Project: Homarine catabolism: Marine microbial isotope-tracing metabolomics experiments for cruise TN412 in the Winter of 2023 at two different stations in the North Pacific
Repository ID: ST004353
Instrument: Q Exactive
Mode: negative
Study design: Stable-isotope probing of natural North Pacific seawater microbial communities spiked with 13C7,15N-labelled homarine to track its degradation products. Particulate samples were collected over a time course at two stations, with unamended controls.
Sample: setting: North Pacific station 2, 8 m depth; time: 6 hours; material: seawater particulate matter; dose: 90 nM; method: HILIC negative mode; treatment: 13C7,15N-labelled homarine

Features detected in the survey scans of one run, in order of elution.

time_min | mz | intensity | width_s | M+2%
10.42 | 61.115 | 1.1e5 | 22 | -
10.42 | 191.057 | 5.5e4 | 10 | -
10.43 | 110.925 | 2.5e5 | 14 | -
10.43 | 154.880 | 7.0e4 | 29 | -
10.43 | 232.925 | 6.5e4 | 27 | -
10.43 | 326.760 | 6.3e4 | 27 | -
10.46 | 96.921 | 4.5e5 | 14 | -
10.46 | 268.801 | 2.0e5 | 29 | -
10.46 | 266.804 | 1.2e5 | 27 | -
10.46 | 210.842 | 9.8e4 | 27 | -
10.46 | 151.062 | 6.9e4 | 41 | -
10.46 | 212.839 | 5.6e4 | 31 | -
10.48 | 150.886 | 1.9e5 | 36 | -
10.48 | 120.019 | 7.2e4 | 16 | -
10.48 | 328.757 | 6.2e4 | 26 | -
10.48 | 131.043 | 4.1e4 | 27 | -
10.51 | 105.018 | 7.1e4 | 10 | -
10.51 | 269.115 | 6.9e4 | 18 | -
10.51 | 198.954 | 4.1e4 | 25 | -
10.52 | 143.045 | 8.0e4 | 10 | -
10.59 | 155.011 | 5.4e4 | 10 | -
10.60 | 65.997 | 2.4e5 | 5 | -
10.60 | 80.024 | 8.1e4 | 9 | -
10.60 | 117.020 | 5.5e4 | 8 | -
10.60 | 195.044 | 4.4e4 | 40 | -
10.62 | 66.009 | 2.2e5 | 5 | -
10.62 | 93.008 | 1.9e5 | 42 | -
10.62 | 108.019 | 1.5e5 | 5 | -
10.62 | 172.028 | 8.9e4 | 5 | -
10.62 | 104.024 | 7.9e4 | 6 | -
10.62 | 204.825 | 5.2e4 | 30 | -
10.63 | 197.808 | 1.8e5 | 6 | -
10.63 | 160.841 | 1.6e5 | 4 | -
10.63 | 162.838 | 1.6e5 | 4 | -
10.63 | 195.811 | 1.3e5 | 6 | -
10.63 | 213.074 | 6.9e4 | 6 | -
10.63 | 61.002 | 6.7e4 | 5 | -
10.63 | 94.956 | 6.0e4 | 51 | -
10.63 | 262.784 | 5.2e4 | 26 | -
10.63 | 94.040 | 4.1e4 | 12 | -
10.66 | 96.921 | 4.4e5 | 14 | -
10.69 | 89.023 | 1.0e5 | 79 | -
10.72 | 155.036 | 4.2e4 | 7 | -
10.74 | 89.013 | 1.5e5 | 8 | -
10.74 | 237.089 | 4.6e4 | 8 | -
10.74 | 176.046 | 4.3e4 | 5 | -
10.76 | 91.029 | 4.5e5 | 8 | -
10.76 | 200.094 | 7.9e4 | 6 | -
10.77 | 129.892 | 4.7e5 | 13 | -
10.77 | 78.918 | 3.0e5 | 34 | -
10.77 | 179.057 | 5.5e4 | 5 | -
10.77 | 178.062 | 4.6e4 | 21 | -
10.79 | 253.093 | 1.6e5 | 12 | -
10.80 | 246.057 | 2.4e5 | 62 | -
10.83 | 196.064 | 7.4e4 | 53 | -
10.86 | 72.942 | 4.5e5 | 10 | -
10.86 | 61.017 | 8.7e4 | 9 | -
10.88 | 327.120 | 1.6e5 | 11 | -
10.88 | 181.071 | 5.8e4 | 14 | -
10.89 | 109.040 | 4.6e5 | 17 | -
10.89 | 217.048 | 2.8e5 | 12 | 34
10.89 | 66.009 | 1.7e5 | 8 | -
10.89 | 76.987 | 1.0e5 | 6 | -
10.91 | 87.008 | 9.4e4 | 66 | -
10.94 | 167.013 | 7.5e4 | 22 | -
10.97 | 112.998 | 1.1e5 | 35 | -
10.97 | 74.993 | 7.4e4 | 12 | -
10.99 | 167.020 | 1.0e5 | 9 | -
11.02 | 112.985 | 1.5e5 | 39 | -
11.02 | 165.040 | 1.2e5 | 11 | -
11.04 | 91.029 | 3.1e5 | 24 | -
11.04 | 76.987 | 9.5e4 | 5 | -
11.04 | 191.056 | 6.7e4 | 8 | -
11.05 | 87.971 | 1.6e5 | 12 | -
11.05 | 248.053 | 1.2e5 | 62 | -
11.05 | 338.966 | 8.3e4 | 7 | -
11.05 | 340.963 | 4.8e4 | 9 | -
11.10 | 74.939 | 2.1e5 | 14 | -
11.11 | 162.838 | 2.1e5 | 4 | -
11.11 | 160.841 | 1.9e5 | 4 | -
11.11 | 167.078 | 1.1e5 | 9 | -
11.13 | 203.056 | 1.3e5 | 9 | -
11.13 | 330.482 | 4.4e4 | 16 | -
11.14 | 301.983 | 5.4e4 | 17 | -
11.14 | 303.980 | 5.3e4 | 14 | -
11.14 | 106.922 | 4.2e4 | 18 | -
11.16 | 129.892 | 4.6e5 | 19 | -
11.16 | 193.979 | 1.8e5 | 16 | -
11.16 | 197.973 | 1.1e5 | 20 | -
11.16 | 112.998 | 9.8e4 | 30 | -
11.18 | 184.007 | 1.7e5 | 54 | -
11.18 | 68.995 | 4.6e4 | 41 | -
11.19 | 250.049 | 4.6e4 | 46 | -
11.21 | 89.969 | 1.7e5 | 16 | -
11.21 | 345.131 | 8.1e4 | 10 | -
11.21 | 355.985 | 5.0e4 | 7 | -
11.22 | 74.939 | 2.9e5 | 13 | -
11.22 | 179.056 | 8.8e4 | 11 | -
11.22 | 80.024 | 8.1e4 | 11 | -
11.22 | 108.919 | 4.8e4 | 18 | -
11.22 | 328.485 | 4.1e4 | 14 | -
11.24 | 142.972 | 2.6e5 | 18 | -
11.24 | 87.971 | 2.5e5 | 14 | -
11.24 | 144.969 | 9.2e4 | 17 | -
11.24 | 123.948 | 6.7e4 | 19 | -
11.24 | 462.990 | 4.7e4 | 13 | -
11.24 | 329.483 | 4.6e4 | 14 | -
11.26 | 140.975 | 2.8e5 | 17 | -
11.26 | 195.976 | 2.4e5 | 17 | -
11.26 | 286.107 | 2.0e5 | 10 | -
11.26 | 179.093 | 6.6e4 | 10 | -
11.26 | 125.945 | 6.5e4 | 17 | -
11.26 | 356.983 | 4.5e4 | 19 | -
11.27 | 236.114 | 1.5e5 | 10 | -
11.30 | 288.104 | 6.8e4 | 10 | -
11.30 | 111.926 | 6.8e4 | 33 | -
11.32 | 126.903 | 2.3e5 | 44 | -
11.32 | 118.050 | 1.1e5 | 8 | -
11.32 | 63.991 | 6.6e4 | 28 | -
11.32 | 215.010 | 5.4e4 | 17 | -
11.33 | 148.863 | 2.4e5 | 24 | -
11.35 | 117.018 | 1.5e5 | 35 | -
11.35 | 202.828 | 5.4e4 | 3 | -
11.35 | 262.784 | 5.0e4 | 4 | -
11.36 | 112.922 | 4.2e5 | 47 | 27
11.36 | 74.961 | 3.8e5 | 7 | -
11.36 | 195.810 | 3.7e5 | 5 | -
11.36 | 152.883 | 3.3e5 | 4 | -
11.36 | 150.886 | 3.1e5 | 4 | -
11.36 | 208.934 | 2.2e5 | 4 | -
11.36 | 108.936 | 2.0e5 | 5 | -
11.36 | 268.802 | 1.8e5 | 4 | -
11.36 | 76.958 | 1.5e5 | 6 | -
11.36 | 154.880 | 1.2e5 | 3 | -
11.36 | 266.804 | 1.2e5 | 3 | -
11.36 | 215.033 | 9.3e4 | 14 | -
11.36 | 210.932 | 8.8e4 | 5 | -
11.36 | 188.847 | 7.7e4 | 3 | -
11.36 | 164.839 | 7.5e4 | 4 | -
11.36 | 160.062 | 6.3e4 | 21 | -
11.36 | 132.867 | 6.3e4 | 8 | -
11.36 | 200.094 | 6.2e4 | 31 | -
11.36 | 286.912 | 6.0e4 | 4 | -
11.38 | 92.959 | 2.4e5 | 9 | -
11.38 | 88.003 | 2.4e5 | 26 | -
11.38 | 159.905 | 1.9e5 | 5 | -
11.38 | 108.019 | 1.7e5 | 4 | -
11.38 | 94.956 | 1.1e5 | 7 | -
11.38 | 178.062 | 6.0e4 | 8 | -
11.38 | 61.027 | 4.4e4 | 6 | -
11.38 | 217.030 | 4.2e4 | 7 | -
11.38 | 93.960 | 4.2e4 | 6 | -
11.39 | 172.830 | 2.8e5 | 7 | -
11.39 | 66.009 | 2.5e5 | 6 | -
11.39 | 136.891 | 1.6e5 | 8 | -
11.39 | 182.929 | 1.2e5 | 5 | -
11.39 | 174.828 | 1.1e5 | 7 | -
11.39 | 161.046 | 9.7e4 | 10 | -
11.39 | 119.946 | 8.1e4 | 6 | -
11.39 | 184.062 | 7.8e4 | 9 | -
11.39 | 135.894 | 7.4e4 | 6 | -
11.39 | 140.046 | 6.9e4 | 11 | -
11.39 | 143.035 | 5.0e4 | 15 | -
11.39 | 94.004 | 4.9e4 | 7 | -
11.39 | 150.030 | 4.8e4 | 21 | -
11.39 | 169.051 | 4.5e4 | 12 | -
11.39 | 176.825 | 4.1e4 | 7 | -
11.41 | 168.836 | 3.5e5 | 6 | -
11.41 | 189.078 | 1.3e5 | 12 | -
11.41 | 149.046 | 1.2e5 | 8 | -
11.41 | 108.039 | 7.2e4 | 6 | -
11.41 | 76.987 | 6.8e4 | 7 | -
11.41 | 142.040 | 5.7e4 | 10 | -
11.41 | 167.836 | 4.7e4 | 5 | -
11.42 | 115.003 | 4.7e5 | 9 | -
11.42 | 198.924 | 7.1e4 | 11 | -
11.42 | 169.833 | 4.8e4 | 4 | -
11.42 | 200.921 | 4.8e4 | 10 | -
11.42 | 230.105 | 4.3e4 | 9 | -
11.44 | 85.028 | 1.2e5 | 11 | -
11.44 | 180.926 | 4.3e4 | 9 | -
11.46 | 129.018 | 3.8e5 | 11 | -
11.49 | 243.099 | 1.4e5 | 13 | -
11.49 | 115.039 | 1.1e5 | 13 | -
11.50 | 154.061 | 8.7e4 | 17 | -
11.52 | 100.985 | 3.2e5 | 21 | -
11.55 | 61.027 | 6.0e4 | 34 | -
11.56 | 133.040 | 8.5e4 | 19 | -
11.56 | 115.029 | 6.7e4 | 24 | -
11.56 | 117.045 | 4.4e4 | 18 | -
11.58 | 88.039 | 2.1e5 | 9 | -
11.58 | 76.987 | 5.9e4 | 11 | -
11.58 | 169.051 | 4.9e4 | 9 | -
11.59 | 79.956 | 1.4e5 | 12 | -
11.59 | 61.005 | 5.8e4 | 15 | -
11.61 | 125.003 | 9.8e4 | 7 | -
11.61 | 237.124 | 6.3e4 | 64 | -
11.61 | 242.080 | 5.5e4 | 11 | -
11.61 | 92.032 | 5.0e4 | 11 | -
11.63 | 171.006 | 3.7e5 | 10 | -
